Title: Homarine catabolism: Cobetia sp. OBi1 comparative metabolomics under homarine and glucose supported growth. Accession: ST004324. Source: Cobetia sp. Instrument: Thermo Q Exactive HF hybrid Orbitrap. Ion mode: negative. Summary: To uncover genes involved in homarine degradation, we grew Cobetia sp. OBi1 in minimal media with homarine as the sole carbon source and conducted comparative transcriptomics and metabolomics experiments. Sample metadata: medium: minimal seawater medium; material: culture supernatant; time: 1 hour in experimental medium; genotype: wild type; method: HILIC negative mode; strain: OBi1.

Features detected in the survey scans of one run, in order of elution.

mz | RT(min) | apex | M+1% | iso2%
230.105 | 19.14 | 8.0e4 | - | -
241.085 | 19.14 | 7.3e4 | - | -
172.051 | 19.14 | 6.6e4 | - | -
177.041 | 19.14 | 6.4e4 | - | -
191.093 | 19.15 | 1.5e5 | - | -
188.094 | 19.15 | 6.4e4 | - | -
87.008 | 19.17 | 2.6e5 | - | -
194.906 | 19.17 | 7.6e4 | - | -
294.904 | 19.17 | 7.5e4 | - | -
244.905 | 19.17 | 6.9e4 | - | -
66.017 | 19.17 | 6.7e4 | - | -
71.013 | 19.19 | 1.0e5 | - | -
99.008 | 19.19 | 8.4e4 | - | -
198.954 | 19.19 | 8.3e4 | - | -
314.887 | 19.19 | 7.3e4 | - | -
61.001 | 19.20 | 2.4e5 | - | -
123.030 | 19.23 | 7.3e4 | - | -
334.897 | 19.25 | 6.0e4 | - | -
61.004 | 19.26 | 7.2e4 | - | -
172.071 | 19.26 | 6.4e4 | - | -
124.051 | 19.30 | 4.8e5 | - | -
173.083 | 19.30 | 2.6e5 | - | -
138.030 | 19.30 | 2.5e5 | - | -
84.019 | 19.30 | 2.5e5 | - | -
117.019 | 19.30 | 1.5e5 | - | -
176.083 | 19.30 | 1.2e5 | - | -
177.041 | 19.30 | 1.2e5 | - | -
149.035 | 19.30 | 1.1e5 | - | -
162.030 | 19.30 | 1.0e5 | - | -
141.030 | 19.30 | 9.9e4 | - | -
226.073 | 19.30 | 9.5e4 | - | -
199.074 | 19.30 | 8.9e4 | - | -
151.070 | 19.30 | 6.4e4 | - | -
150.030 | 19.31 | 1.9e5 | - | -
115.014 | 19.31 | 1.0e5 | - | -
156.041 | 19.31 | 9.3e4 | - | -
168.041 | 19.31 | 9.3e4 | - | -
168.077 | 19.31 | 7.3e4 | - | -
138.940 | 19.31 | 6.2e4 | - | -
185.083 | 19.33 | 1.4e5 | - | -
125.035 | 19.34 | 4.6e5 | - | -
217.073 | 19.34 | 1.3e5 | - | -
172.051 | 19.34 | 1.1e5 | - | -
241.085 | 19.34 | 1.1e5 | - | -
218.068 | 19.34 | 1.0e5 | - | -
135.019 | 19.34 | 1.0e5 | - | -
117.045 | 19.34 | 1.0e5 | - | -
155.036 | 19.34 | 9.2e4 | - | -
147.056 | 19.34 | 8.5e4 | - | -
61.036 | 19.34 | 8.0e4 | - | -
218.105 | 19.34 | 7.5e4 | - | -
93.045 | 19.34 | 7.3e4 | - | -
170.047 | 19.34 | 6.0e4 | - | -
314.887 | 19.36 | 7.7e4 | - | -
61.001 | 19.37 | 3.5e5 | - | -
184.063 | 19.37 | 1.8e5 | - | -
61.009 | 19.37 | 9.0e4 | - | -
61.027 | 19.37 | 9.0e4 | - | -
294.904 | 19.37 | 7.0e4 | - | -
93.008 | 19.39 | 5.3e5 | - | -
149.046 | 19.39 | 4.6e5 | - | -
228.089 | 19.39 | 2.5e5 | - | -
205.073 | 19.39 | 1.9e5 | - | -
169.051 | 19.39 | 1.4e5 | - | -
158.035 | 19.39 | 1.2e5 | - | -
143.035 | 19.39 | 1.1e5 | - | -
185.046 | 19.39 | 1.0e5 | - | -
174.078 | 19.39 | 1.0e5 | - | -
153.030 | 19.39 | 9.8e4 | - | -
124.039 | 19.39 | 8.1e4 | - | -
132.039 | 19.39 | 8.1e4 | - | -
188.094 | 19.39 | 7.8e4 | - | -
93.019 | 19.39 | 7.8e4 | - | -
148.961 | 19.39 | 7.7e4 | - | -
182.047 | 19.39 | 7.7e4 | - | -
112.051 | 19.39 | 6.3e4 | - | -
124.059 | 19.39 | 6.0e4 | - | -
240.089 | 19.41 | 7.5e4 | - | -
244.906 | 19.44 | 7.7e4 | - | -
82.960 | 19.44 | 7.0e4 | - | -
135.035 | 19.44 | 5.8e4 | - | -
165.019 | 19.45 | 1.0e5 | - | -
224.930 | 19.48 | 1.1e5 | - | -
61.017 | 19.48 | 1.0e5 | - | -
111.936 | 19.48 | 7.1e4 | - | -
394.851 | 19.48 | 6.4e4 | - | -
198.954 | 19.50 | 6.5e4 | - | -
61.001 | 19.52 | 3.0e5 | - | -
146.072 | 19.52 | 2.2e5 | - | -
117.019 | 19.52 | 1.9e5 | - | -
227.153 | 19.52 | 1.0e5 | - | -
99.055 | 19.52 | 7.1e4 | - | -
202.073 | 19.53 | 3.9e5 | - | -
137.035 | 19.53 | 3.9e5 | - | -
69.008 | 19.53 | 3.5e5 | - | -
113.035 | 19.53 | 3.5e5 | - | -
116.024 | 19.53 | 3.5e5 | - | -
76.987 | 19.53 | 3.3e5 | - | -
114.019 | 19.53 | 3.1e5 | - | -
178.062 | 19.53 | 2.8e5 | - | -
216.089 | 19.53 | 2.8e5 | - | -
184.063 | 19.53 | 2.5e5 | - | -
160.062 | 19.53 | 2.3e5 | - | -
193.073 | 19.53 | 2.3e5 | - | -
191.057 | 19.53 | 2.2e5 | - | -
98.035 | 19.53 | 2.2e5 | - | -
89.013 | 19.53 | 2.1e5 | - | -
104.024 | 19.53 | 2.1e5 | - | -
210.079 | 19.53 | 1.9e5 | - | -
100.003 | 19.53 | 1.8e5 | - | -
176.046 | 19.53 | 1.7e5 | - | -
135.067 | 19.53 | 1.7e5 | - | -
144.975 | 19.53 | 1.3e5 | - | -
174.078 | 19.53 | 1.3e5 | - | -
165.041 | 19.53 | 1.2e5 | - | -
141.066 | 19.53 | 1.2e5 | - | -
207.088 | 19.53 | 1.2e5 | - | -
229.084 | 19.53 | 1.1e5 | - | -
79.029 | 19.53 | 1.1e5 | - | -
232.084 | 19.53 | 1.1e5 | - | -
241.085 | 19.53 | 1.0e5 | - | -
155.046 | 19.53 | 9.9e4 | - | -
219.089 | 19.53 | 9.5e4 | - | -
190.062 | 19.53 | 9.5e4 | - | -
168.077 | 19.53 | 9.5e4 | - | -
119.035 | 19.53 | 8.2e4 | - | -
220.084 | 19.53 | 8.2e4 | - | -
185.046 | 19.53 | 7.7e4 | - | -
237.125 | 19.55 | 7.5e4 | - | -
99.008 | 19.56 | 7.8e4 | - | -
244.084 | 19.58 | 1.0e5 | - | -
76.003 | 19.61 | 1.9e5 | - | -
158.016 | 19.61 | 1.0e5 | - | -
162.078 | 19.63 | 1.2e5 | - | -
142.040 | 19.63 | 1.2e5 | - | -
116.034 | 19.63 | 1.1e5 | - | -
141.030 | 19.63 | 1.1e5 | - | -
311.169 | 19.63 | 9.5e4 | - | -
211.074 | 19.63 | 8.9e4 | - | -
115.003 | 19.63 | 6.7e4 | - | -
157.011 | 19.64 | 1.6e5 | - | -
103.039 | 19.64 | 6.4e4 | - | -
255.100 | 19.67 | 1.2e5 | - | -
232.084 | 19.67 | 1.0e5 | - | -
354.879 | 19.67 | 8.1e4 | - | -
227.156 | 19.69 | 1.1e5 | - | -
294.904 | 19.69 | 8.1e4 | - | -
124.047 | 19.69 | 7.2e4 | - | -
93.020 | 19.69 | 6.2e4 | - | -
141.000 | 19.70 | 2.8e5 | - | -
211.280 | 19.70 | 9.1e4 | - | -
102.019 | 19.70 | 8.5e4 | - | -
61.027 | 19.72 | 8.9e4 | - | -
168.041 | 19.74 | 9.2e4 | - | -
122.071 | 19.74 | 8.7e4 | - | -
85.040 | 19.75 | 1.2e5 | - | -
149.054 | 19.75 | 8.4e4 | - | -
244.906 | 19.78 | 8.3e4 | - | -
299.066 | 19.78 | 8.3e4 | - | -
204.913 | 19.78 | 7.9e4 | - | -
256.891 | 19.78 | 7.8e4 | - | -
178.934 | 19.78 | 6.5e4 | - | -
238.095 | 19.81 | 1.2e5 | - | -
129.055 | 19.85 | 1.1e5 | - | -
123.030 | 19.85 | 7.9e4 | - | -
167.057 | 19.85 | 7.5e4 | - | -
151.051 | 19.86 | 1.2e5 | - | -
177.041 | 19.86 | 1.1e5 | - | -
137.054 | 19.86 | 9.5e4 | - | -
151.062 | 19.89 | 1.7e5 | - | -
126.030 | 19.89 | 1.4e5 | - | -
230.105 | 19.89 | 1.2e5 | - | -
102.055 | 19.89 | 1.0e5 | - | -
94.040 | 19.89 | 9.1e4 | - | -
127.014 | 19.89 | 8.9e4 | - | -
123.038 | 19.89 | 8.8e4 | - | -
148.961 | 19.89 | 7.9e4 | - | -
170.047 | 19.89 | 7.4e4 | - | -
107.043 | 19.91 | 5.4e5 | 13 | -
108.019 | 19.91 | 5.1e5 | - | -
65.997 | 19.91 | 4.8e5 | - | -
98.024 | 19.91 | 4.6e5 | - | -
76.969 | 19.91 | 3.1e5 | - | -
76.003 | 19.91 | 2.5e5 | - | -
132.019 | 19.91 | 1.4e5 | - | -
79.029 | 19.91 | 1.0e5 | - | -
226.074 | 19.91 | 8.1e4 | - | -
168.041 | 19.91 | 7.4e4 | - | -
99.008 | 19.91 | 6.7e4 | - | -
155.036 | 19.92 | 9.9e4 | - | -
227.152 | 19.92 | 9.9e4 | - | -
176.057 | 19.92 | 9.8e4 | - | -
217.073 | 19.92 | 8.3e4 | - | -
116.024 | 19.94 | 3.5e5 | - | -
160.051 | 19.94 | 3.2e5 | - | -
241.085 | 19.94 | 8.7e4 | - | -
244.084 | 19.94 | 7.8e4 | - | -
161.046 | 19.96 | 3.5e5 | - | -
117.020 | 19.96 | 2.6e5 | - | -
96.056 | 19.96 | 2.0e5 | - | -
